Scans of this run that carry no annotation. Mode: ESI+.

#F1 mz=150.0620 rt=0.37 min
Peak m/z: 86.9975 105.0071 84.0496 128.0233 123.0177 68.9886 96.9930 82.0179 110.0136 135.0335 100.0284 146.0326 87.9990 110.0396 106.0091 118.0407 133.0377 85.0524 148.1367 83.0201 102.0593 107.0067
rel_int: 100 80 45 33 31 25 21 18 17 16 15 15 10 10 10 10 9 8 7 7 6 6

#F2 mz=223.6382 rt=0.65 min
Peak m/z: 162.0589 134.0638 116.0543 144.0474 84.0869 163.0626 130.0898 136.9359 164.0367 174.9886 106.0698 172.9537 108.0489 154.9423 176.9850 147.1167 118.9255 184.9717 178.0685 152.9591 132.0821 130.0715
rel_int: 100 22 16 16 15 14 9 7 7 7 5 5 5 5 5 4 4 4 4 3 3 3

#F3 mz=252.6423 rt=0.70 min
Peak m/z: 137.0498 234.9545 84.0501 84.0853 86.1005 130.0901 120.0848 136.0788 216.9408 161.0788 198.9308 119.0385 147.1168 235.9558 129.1057 149.0776 141.1061 84.9663 193.0617 150.0549 110.0752 158.0974
rel_int: 100 41 29 27 26 21 15 13 12 11 11 10 8 8 8 8 7 7 7 7 6 6

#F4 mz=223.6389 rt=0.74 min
Peak m/z: 162.0586 134.0641 144.0493 116.0535 163.0610 84.0860 178.0767 106.0691 164.0354 154.9462 136.9358 184.9724 132.0859 174.9883 145.0553 152.0698 130.0898 107.0511 79.0598 86.1032 176.9830 120.0799
rel_int: 100 29 19 15 10 9 5 4 4 4 4 3 3 3 3 3 2 2 2 2 2 2

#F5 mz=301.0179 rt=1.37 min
Peak m/z: 186.0938 221.0618 185.0849 108.0730 223.0568 204.0326 230.9317 248.9430 129.1052 263.9079 222.0688 187.0988 170.0757 212.9239 266.9512 128.0067
rel_int: 100 71 36 21 19 18 16 11 10 10 6 6 6 6 6 5

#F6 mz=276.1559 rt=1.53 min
Peak m/z: 234.9546 216.9439 252.9656 198.9334 84.0862 136.0812 235.9535 119.0545 236.9491 169.9383 130.0683 213.9247 130.0919 183.9147 230.9335 266.9514 234.9138 60.0527
rel_int: 100 20 16 10 9 8 6 5 5 4 4 4 4 4 4 3 3 3

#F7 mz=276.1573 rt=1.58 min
Peak m/z: 234.9539 216.9443 252.9648 198.9305 235.9539 136.0783 100.0798 116.0722 213.9243 86.0995 120.0824 117.0738 170.9661 236.9516 134.9468 203.9450 217.9469 91.0597 200.9327 119.0528
rel_int: 100 23 17 14 13 13 7 6 6 5 5 4 4 4 4 4 4 3 3 3

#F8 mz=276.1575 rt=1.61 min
Peak m/z: 234.9541 252.9637 216.9417 198.9331 235.9558 84.0849 136.0784 236.9531 91.0595 257.9693 132.1044 213.9270 84.9632 86.1021 107.0540 254.9668 217.9456 100.0816 174.9879 119.0533 231.9382 134.0681
rel_int: 100 25 19 15 13 8 7 6 6 5 5 5 5 4 4 4 4 3 3 3 3 3

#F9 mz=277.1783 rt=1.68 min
Peak m/z: 234.9546 136.0791 252.9652 216.9438 100.0805 198.9334 118.0900 236.9522 116.0731 213.9263 235.9546 91.0583 212.9217 230.9317 119.0549 82.0703
rel_int: 100 41 29 26 22 19 17 15 11 10 10 9 7 5 4 4

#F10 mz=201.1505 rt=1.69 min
Peak m/z: 176.9842 158.9742 118.0690 174.9868 194.9959 146.0622 143.0775 140.9638 156.9760 138.9666 130.0680 142.0687 184.9729 115.0578 116.9797 144.0854 132.0846 177.0350 128.9575 175.9756 170.0624 97.0134
rel_int: 100 49 38 36 24 16 15 14 14 12 11 11 10 10 8 8 7 7 7 7 7 7

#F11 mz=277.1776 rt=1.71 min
Peak m/z: 234.9538 136.0791 252.9637 216.9446 198.9318 100.0804 118.0898 235.9520 236.9518 119.0522 116.0763 128.0749 253.9686 212.9237 242.9203 91.0590 114.0605 201.9230 70.0703 169.9381 84.0854 84.9648
rel_int: 100 28 28 22 19 19 15 15 12 9 8 6 6 5 5 5 5 4 4 4 4 4

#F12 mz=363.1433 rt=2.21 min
Peak m/z: 304.0943 278.1177 260.1068 305.0964 86.0392 338.9130 232.1088 130.0901 150.0589 120.0848 279.1170 337.2089 86.1011 306.1205 303.8692
rel_int: 100 45 38 19 11 9 9 8 8 7 7 6 5 5 5

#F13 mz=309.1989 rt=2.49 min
Peak m/z: 137.1113 264.2093 221.1671 266.1883 309.2002 262.1926 220.1849 265.2144 138.1152 267.1934 205.1742 222.1966 222.1706 86.1010 110.0762 84.0868 203.1579 156.0821 150.1196 130.0905 290.1884 263.1952
rel_int: 100 67 35 34 31 15 14 13 12 7 6 6 6 6 5 5 4 4 4 4 4 3

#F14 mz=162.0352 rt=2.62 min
Peak m/z: 116.0537 144.0492 89.0443 134.0637 117.0600 145.0561 133.0560 107.0537 148.0440 146.0652 105.0518 106.0702 128.0293 90.0424 91.0586 79.0595 95.0539 142.9852 117.0362 148.0111 119.0291
rel_int: 100 56 34 29 12 11 9 9 9 7 6 5 5 5 5 5 4 4 4 3 3

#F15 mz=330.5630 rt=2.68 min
Peak m/z: 162.0585 282.0311 264.0204 238.0408 256.0518 220.0308 163.0620 202.0211 246.0098 210.0471 254.0368 300.0409 208.0639 228.0571 190.0527 144.0484 192.0360 283.0342 134.0637 236.0279 174.0262 218.0152
rel_int: 100 34 18 12 12 10 9 8 8 7 6 5 5 5 5 5 4 4 3 3 2 2

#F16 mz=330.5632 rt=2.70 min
Peak m/z: 162.0588 282.0313 264.0207 238.0412 256.0518 220.0313 163.0617 246.0109 210.0468 202.0206 254.0356 300.0409 190.0539 144.0490 192.0368 228.0572 208.0634 283.0346 236.0273 134.0637 174.0258
rel_int: 100 36 19 12 12 10 9 8 8 8 6 5 5 5 5 5 4 4 3 3 3

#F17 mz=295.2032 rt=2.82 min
Peak m/z: 206.1206 107.0537 278.1770 161.1109 252.0468 120.0840 149.0644 208.0593 226.0482 110.0762 102.0963 207.1249 162.0560 279.1826 84.0847 136.0803 100.0809 108.0562 130.1263 130.0901 295.2024 86.1002
rel_int: 100 83 79 21 18 15 13 10 10 10 10 9 9 8 8 7 7 7 7 7 6 6

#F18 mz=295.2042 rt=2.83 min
Peak m/z: 107.0540 206.1217 278.1771 161.1122 136.0798 84.0868 120.0855 149.0643 162.0601 279.1790 295.2033 110.0759 226.0487 252.0524 191.0392 129.1064 130.1275 208.0582 293.1905 86.1022 108.0560 102.0962
rel_int: 100 96 69 39 23 20 19 18 16 14 14 13 12 12 10 9 9 9 9 8 8 7

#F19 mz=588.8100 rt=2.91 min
Peak m/z: 201.1264 229.1220 72.0864 248.1620 202.1292 147.1180 102.0600 216.1020 162.0569 187.1112 485.1976 183.1158 328.1866 230.1225 70.0691 136.0813 120.0842 356.1635 173.1306 486.2131 202.0868 156.0830
rel_int: 100 88 22 22 13 12 12 11 10 10 9 9 9 9 9 8 8 8 8 8 8 7

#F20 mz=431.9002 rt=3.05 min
Peak m/z: 221.0940 289.1427 86.1008 195.0792 134.0649 342.1694 374.1930 257.1153 177.1046 180.0705 136.0799 317.1357 128.0752 299.1269 102.0595 267.0994 203.0844 110.0749 239.1053 179.0844 124.0415 98.0652
rel_int: 100 99 81 62 58 58 55 54 52 47 43 36 33 31 31 29 29 28 27 25 24 24

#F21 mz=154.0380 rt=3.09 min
Peak m/z: 129.0602 128.0536 146.0634 132.0489 130.0693 104.0533 117.0588 102.0510 144.0475 133.0561 145.0548
rel_int: 100 82 38 32 13 11 10 10 7 6 6

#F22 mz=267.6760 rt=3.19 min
Peak m/z: 120.0845 103.0584 175.1204 137.0646 144.0863 110.0757 72.0873 116.0752 86.1006 105.0740 121.0847 84.0865 147.1207 221.1109 220.0283 130.0696 81.0745 191.0743 91.0586 152.0222 112.0924 133.1046
rel_int: 100 17 16 13 12 10 10 9 8 7 7 6 6 6 5 5 5 5 5 5 5 5

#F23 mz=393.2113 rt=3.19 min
Peak m/z: 393.2106 86.1019 216.0886 300.1119 72.0860 136.0784 240.0872 110.0749 120.0844 185.1681 156.0828 70.0709 130.0908 279.1350 159.0957 182.0852 146.0661 246.1014 130.0713 266.0369 84.0866 147.1143
rel_int: 100 14 13 8 7 7 7 7 7 6 5 5 5 5 4 4 4 4 4 4 4 4

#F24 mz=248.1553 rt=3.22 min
Peak m/z: 225.0931 155.1212 112.1163 84.0854 107.0533 226.0966 210.0717 91.0594 113.0744 131.0527 120.0605 207.0846 104.0661 163.0435 211.0754 182.0756 129.1428 197.0976 119.0523 178.0800 130.0691 179.0888
rel_int: 100 54 23 17 14 14 14 12 12 8 8 7 7 6 6 6 5 5 5 4 4 4

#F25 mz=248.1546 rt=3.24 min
Peak m/z: 225.0936 155.1214 112.1163 107.0532 226.0970 210.0705 91.0592 131.0530 84.0856 113.0752 120.0613 119.0524 103.0583 211.0766 182.0767 207.0819 197.0994 179.0880 229.2046 104.0668 129.1433 212.1781
rel_int: 100 65 24 21 16 15 13 13 13 12 11 8 7 7 7 6 6 6 5 5 5 4

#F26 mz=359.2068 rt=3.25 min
Peak m/z: 120.0849 255.1482 175.1224 86.1009 191.1217 272.1733 110.0731 70.0713 359.2094 182.0828 121.0874 84.0842 158.0955 147.1179 156.0802 159.0954 229.1544 335.1365 265.1317 132.1056 116.0740 293.1230
rel_int: 100 33 27 25 16 13 11 10 9 9 9 9 9 8 8 8 7 7 6 6 6 5

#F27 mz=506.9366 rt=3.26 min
Peak m/z: 289.1408 342.1664 221.0948 374.1947 136.0802 195.0770 86.1015 134.0635 257.1158 177.1065 180.0685 245.1522 317.1353 267.0981 70.0712 151.0912 238.1207 124.0441 239.1058 167.0838 127.0914 110.0745
rel_int: 100 63 57 49 45 44 40 37 36 36 29 28 28 28 27 25 25 22 22 21 20 20

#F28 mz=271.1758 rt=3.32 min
Peak m/z: 107.0542 150.0710 155.1220 191.0741 112.1164 84.0859 135.0471 165.0948 163.0784 206.1207 113.0753 151.0761 105.0749 121.0687 108.0580 129.1420 148.0557 103.0585 120.0845 205.0210 133.0687 110.0768
rel_int: 100 53 50 41 28 19 17 17 14 10 10 8 8 8 7 7 7 6 6 5 5 4

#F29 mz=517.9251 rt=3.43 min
Peak m/z: 159.0953 289.1417 374.1934 221.0944 342.1673 195.0797 130.0695 257.1143 392.2035 177.1059 317.1357 267.1015 180.0678 134.0637 136.0799 151.0902 160.0983 86.1018 245.1520 189.1274 132.0860 132.1050
rel_int: 100 94 53 51 50 43 43 37 33 28 26 26 23 22 20 20 19 18 16 15 15 15

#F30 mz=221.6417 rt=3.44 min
Peak m/z: 107.0535 162.0590 206.1203 144.0490 165.0278 203.9872 134.0615 163.0615 148.0453 158.9730 185.9783 176.9836 108.0564 105.0481 84.0875 207.1209 81.0728 92.0593 72.0875 116.0521 121.0706 131.0894
rel_int: 100 53 27 13 6 6 6 6 4 4 4 4 4 4 3 3 3 3 3 2 2 2

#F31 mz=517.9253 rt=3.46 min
Peak m/z: 159.0957 289.1410 221.0945 374.1942 342.1676 392.2054 130.0690 86.1009 257.1154 267.1005 195.0810 177.1062 136.0790 317.1339 180.0697 239.1029 143.1234 160.0982 134.0634 132.0842 299.1327 128.0771
rel_int: 100 84 50 41 36 35 32 28 28 28 26 25 21 21 20 20 19 18 18 17 16 16

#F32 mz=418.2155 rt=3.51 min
Peak m/z: 159.0954 170.0636 132.0851 130.0690 289.1410 221.0942 132.1049 160.0977 195.0795 86.1016 151.0900 180.0683 257.1140 177.1063 143.1217 136.0798 134.0648 142.0684 187.1485 135.0959 286.1205 342.1663
rel_int: 100 56 47 36 17 15 15 15 14 12 11 10 10 10 10 10 9 9 7 7 6 6

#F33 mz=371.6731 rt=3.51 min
Peak m/z: 110.0755 217.1367 153.0702 245.1301 120.0852 86.1014 70.0712 84.0501 171.0263 142.0346 181.0650 218.1407 121.0460 170.0941 111.0583 83.0657 93.0511 232.0753 215.0494 181.1017 127.0350 178.1367
rel_int: 100 89 69 54 46 32 30 19 18 17 16 15 14 14 13 12 10 10 10 10 10 9

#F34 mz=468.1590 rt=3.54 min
Peak m/z: 468.1585 206.1205 236.1320 455.2557 137.0642 120.0854 250.1454 352.0764 249.1036 107.0537 307.2068 235.1456 72.0873 324.2295 147.0474 220.1352 188.0730 410.1143 136.0828 86.1011 277.1918 84.0871
rel_int: 100 18 9 8 4 3 3 3 2 2 2 2 2 2 2 2 2 2 2 2 2 2

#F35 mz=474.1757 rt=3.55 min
Peak m/z: 474.1757 206.1203 472.2824 455.2556 236.1307 250.1454 207.1243 137.0632 456.2618 107.0537 86.1011 277.1935 237.1337 324.2302 187.1483 149.0631 307.2034 179.0734 205.1373 472.1534 279.1751 306.2196
rel_int: 100 93 66 44 33 18 13 13 9 7 7 7 7 6 6 6 6 5 5 5 4 4

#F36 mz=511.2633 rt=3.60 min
Peak m/z: 120.0855 173.1313 146.0849 259.1668 201.1273 86.1020 187.1462 509.2625 110.0771 233.1691 155.0862 175.1219 287.1627 239.1786 340.1874 227.1089 116.0745 159.0937 229.1585 215.1442 437.2362 129.1429
rel_int: 100 72 42 29 28 27 23 21 21 20 19 17 17 16 16 16 14 14 14 13 12 12

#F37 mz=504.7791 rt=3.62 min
Peak m/z: 236.1312 229.1578 502.2937 110.0751 86.1013 279.1352 485.2683 120.0848 137.0628 438.1730 70.0711 237.1346 252.1127 250.1439 486.2677 249.1259 409.2202 318.6795 72.0868 324.1328 132.1066 437.2167
rel_int: 100 84 60 59 58 55 36 35 35 24 23 23 22 21 18 17 16 16 15 15 15 13

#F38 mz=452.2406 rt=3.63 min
Peak m/z: 146.0845 100.0803 259.1678 86.1014 120.0851 377.1799 365.1390 347.1303 329.1180 206.1196 147.0859 147.1168 110.0746 156.0723 159.1129 239.1785 427.0862 130.0708 130.0900 169.1364 241.1582 450.2520
rel_int: 100 34 30 26 25 18 18 14 13 13 11 10 10 9 9 9 8 7 7 7 7 7

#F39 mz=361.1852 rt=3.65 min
Peak m/z: 289.1645 361.1845 290.1687 120.0854 110.0750 86.1016 137.0654 303.1783 130.0909 130.0701 132.0847 147.1166 159.0937 201.1283 269.1943 70.0713 235.1083
rel_int: 100 73 12 6 5 4 4 3 3 3 3 3 2 2 2 2 2

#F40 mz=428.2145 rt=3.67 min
Peak m/z: 110.0752 86.1017 159.1163 217.1365 245.1302 120.0849 232.0781 273.1267 136.0809 187.1105 216.1247 101.0759 171.0265 84.0500 173.1320 154.0644 426.2589 312.1052 170.0623 246.1332 132.1053 189.1035
rel_int: 100 86 78 64 58 42 40 30 27 26 25 22 14 13 13 13 12 12 12 11 11 11

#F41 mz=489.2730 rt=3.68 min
Peak m/z: 199.1469 145.0648 120.0845 227.1423 116.0733 86.1021 263.1424 136.0795 98.1011 171.1521 200.1500 147.0590 181.1017 110.0757 233.1636 232.1488 137.0642 130.0894 147.1193 276.1727 228.1440 159.0926
rel_int: 100 74 53 39 28 26 23 21 21 20 14 12 10 9 9 9 9 9 9 8 8 8

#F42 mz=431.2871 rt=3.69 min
Peak m/z: 216.1248 110.0756 217.1363 86.1020 429.2484 159.1149 273.1248 245.1314 120.0849 159.0688 232.0799 187.1110 70.0695 208.1093 115.0429 84.0500 101.0753 123.1197 274.1284 201.1287 130.0697 383.9960
rel_int: 100 75 49 36 35 35 33 33 32 31 23 22 20 20 15 15 15 14 14 12 11 11

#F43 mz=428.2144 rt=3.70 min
Peak m/z: 216.1253 273.1251 110.0751 217.1340 120.0840 159.0684 86.1010 245.1328 232.0779 70.0708 84.0851 426.2378 136.0777 123.1204 425.2240 159.1163 208.1088 83.0655 183.1165 383.9898 84.0494 242.1426
rel_int: 100 56 54 36 34 32 31 30 17 12 12 11 11 11 10 9 9 9 9 9 9 9

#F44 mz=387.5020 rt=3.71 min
Peak m/z: 110.0751 120.0845 217.1360 288.0654 385.2214 245.1306 171.0260 86.1013 260.0734 194.0547 84.0496 181.0994 111.0784 243.0464 182.0516 215.0524 271.0365 203.0532 373.1592 233.1651 239.0989 70.0699
rel_int: 100 47 40 33 26 23 22 22 19 16 14 14 13 12 12 11 11 11 10 10 10 10

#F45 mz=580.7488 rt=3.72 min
Peak m/z: 110.0753 176.0945 120.0852 217.1366 154.0652 245.1311 86.1012 289.1761 504.1592 401.1483 263.1412 288.0678 373.1528 116.0752 317.1718 521.1877 111.0788 260.0731 171.1187 70.0691 84.0490 365.1381
rel_int: 100 25 23 22 17 17 16 15 15 14 12 11 11 10 9 7 5 5 5 5 5 5

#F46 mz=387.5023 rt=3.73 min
Peak m/z: 110.0751 180.1051 120.0843 217.1374 288.0653 86.1016 260.0715 385.2217 70.0711 181.1024 245.1310 227.1229 373.1580 203.0529 243.0484 271.0415 83.0667 111.0807 84.0480 194.0513 143.1222 93.0498
rel_int: 100 87 52 40 39 29 28 27 25 18 15 15 14 13 12 12 12 12 11 11 11 10

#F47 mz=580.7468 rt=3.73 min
Peak m/z: 110.0754 176.0948 289.1803 154.0648 245.1310 217.1354 86.1018 120.0848 263.1416 288.0654 317.1740 373.1572 401.1520 116.0752 504.1589 521.1847 130.0909 253.1579 246.1333 312.1051 136.0793 232.0757
rel_int: 100 41 23 19 18 18 18 16 16 16 13 13 13 11 10 10 8 6 5 5 5 5

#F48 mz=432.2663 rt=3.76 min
Peak m/z: 136.0795 86.1016 279.1016 273.1263 147.1160 215.1049 187.1096 216.1242 159.0935 130.0908 251.1058 249.1624 120.0856 429.2530 260.2004 137.0832 129.1061 328.1908 378.1631 280.1039 110.0745 159.1156
rel_int: 100 49 39 33 32 26 25 18 16 16 15 12 12 12 12 12 12 11 10 10 9 9

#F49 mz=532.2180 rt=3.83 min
Peak m/z: 532.2180 245.1517 263.1418 116.0745 120.0848 132.0697 130.0900 225.1626 243.1740 86.1012 173.1327 257.1420 110.0765 530.1975 273.1461 136.0811 253.1585 159.0958 285.1380 201.1283 112.0800 271.1668
rel_int: 100 11 10 9 8 7 6 6 5 5 4 4 3 3 3 3 2 2 2 2 2 2

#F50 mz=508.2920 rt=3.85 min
Peak m/z: 357.2258 120.0848 273.1703 260.0585 86.1012 331.2108 215.1289 376.1419 110.0758 143.0838 238.0760 201.1266 136.0801 115.0890 188.0390 249.1217 258.1481 277.1201 148.0074 434.1851 358.2286 257.1666
rel_int: 100 73 52 49 43 42 40 37 36 35 34 29 29 26 25 24 23 21 21 20 20 18

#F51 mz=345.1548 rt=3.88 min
Peak m/z: 273.1334 345.1543 287.1483 327.0998 309.0900 274.1378 120.0861 86.1019 251.0818 281.0932 239.0788 170.0609 132.0851 225.0931 124.0808 166.0890 299.0982 215.0944 91.0572 291.0808 81.0758 253.0552
rel_int: 100 88 13 10 10 9 8 6 6 6 6 6 5 5 5 5 5 5 5 4 4 4

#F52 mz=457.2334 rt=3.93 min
Peak m/z: 206.1199 309.1837 229.1561 144.1060 126.0955 292.1570 143.1218 107.0530 291.1718 207.1235 310.1859 86.1012 199.1826 457.2347 110.0762 70.0701 136.0795 116.0754 149.0623 127.0988 230.1591 455.2183
rel_int: 100 49 34 30 29 18 17 16 14 14 10 9 8 7 7 6 5 5 4 4 4 4

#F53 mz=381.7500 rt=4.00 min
Peak m/z: 120.0847 86.1022 187.1480 175.1217 176.1115 199.1837 215.1428 158.0981 121.0876 271.1783 288.2094 156.1171 221.1311 186.0943 103.0588 84.0862 130.0912 227.1783 197.1291 200.1860 249.1238 131.0881
rel_int: 100 24 23 22 17 15 8 8 8 8 8 6 6 6 6 5 5 4 4 4 3 3

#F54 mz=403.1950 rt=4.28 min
Peak m/z: 403.1958 331.1743 332.1778 345.1889 273.1701 357.1595 213.1614 159.1202 273.1373 365.3192 121.1045 333.1845 346.1933 105.0716 157.1066 195.1200
rel_int: 100 97 16 12 9 3 3 3 3 2 2 2 2 2 2 2

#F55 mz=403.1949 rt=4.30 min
Peak m/z: 331.1739 403.1955 332.1794 273.1698 345.1877 273.1428 107.0903 226.0900 348.2890 357.1604 147.1239 120.0831 333.1853 387.1806 331.1059 121.1059
rel_int: 100 100 16 11 10 5 4 4 3 3 3 2 2 2 2 2

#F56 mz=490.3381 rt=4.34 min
Peak m/z: 490.3386 120.0849 293.2107 86.1004 185.1661 213.1630 180.1041 261.1608 116.0747 145.1048 233.1685 279.1759 166.0883 367.1799 121.0883 367.1598 349.1473 201.1270 109.1049 147.1219 265.2223 85.0318
rel_int: 100 62 22 22 20 19 15 12 12 11 11 11 10 10 10 9 9 9 9 8 8 8

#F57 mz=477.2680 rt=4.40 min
Peak m/z: 477.2680 405.2477 406.2509 351.1846 369.1990 451.1704 343.1667 462.2688 352.1893 324.1413 126.0278 125.0867 399.1216 185.1378 86.1011 208.0678 247.0862 333.1748 407.2462 124.0789 156.0795 249.0891
rel_int: 100 73 17 8 6 3 3 3 3 3 2 2 2 2 2 2 2 2 2 2 2 2

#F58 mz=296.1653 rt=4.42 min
Peak m/z: 124.0794 285.1609 211.1245 125.0885 110.0636 271.1457 164.0749 212.1287 225.1389 136.0794 283.1484 227.1388 161.0553 269.1288 226.1464 286.1662 131.0897 270.1363 223.1203 96.0820 210.1178 194.1156
rel_int: 100 82 56 52 49 31 28 24 23 19 17 17 17 16 15 14 14 13 13 13 12 12

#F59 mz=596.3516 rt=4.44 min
Peak m/z: 344.1741 343.1674 345.1770 593.3332 468.2507 594.3368 469.2565 470.2651 462.2683 346.1805 337.2548 471.2700 463.2712 596.3520
rel_int: 100 48 38 30 18 17 17 15 9 5 4 3 3 3

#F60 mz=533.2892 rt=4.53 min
Peak m/z: 533.2923 408.2763 126.0268 247.1713 144.1071 409.2800 531.2826 372.1890 85.0325 407.2916 145.1047 131.0892 163.1178 211.1535 148.0089 121.1048 203.0839 137.1009 229.1611 133.1042 411.2089 349.2037
rel_int: 100 58 29 28 15 14 13 13 11 11 9 8 7 7 7 7 7 6 6 6 5 5

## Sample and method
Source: Mus musculus
MS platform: impact
Sample: material: feces; treatment: Trypanosoma cruzi infection (CL+Luc); latitude and longitude as deposited: 32.84 N, 117.26 W; health: Chagas disease (infected); infection phase: post; method: LC-MS C18 positive ESI, maXis Impact; extract: 50% methanol; time: day 7 post-infection
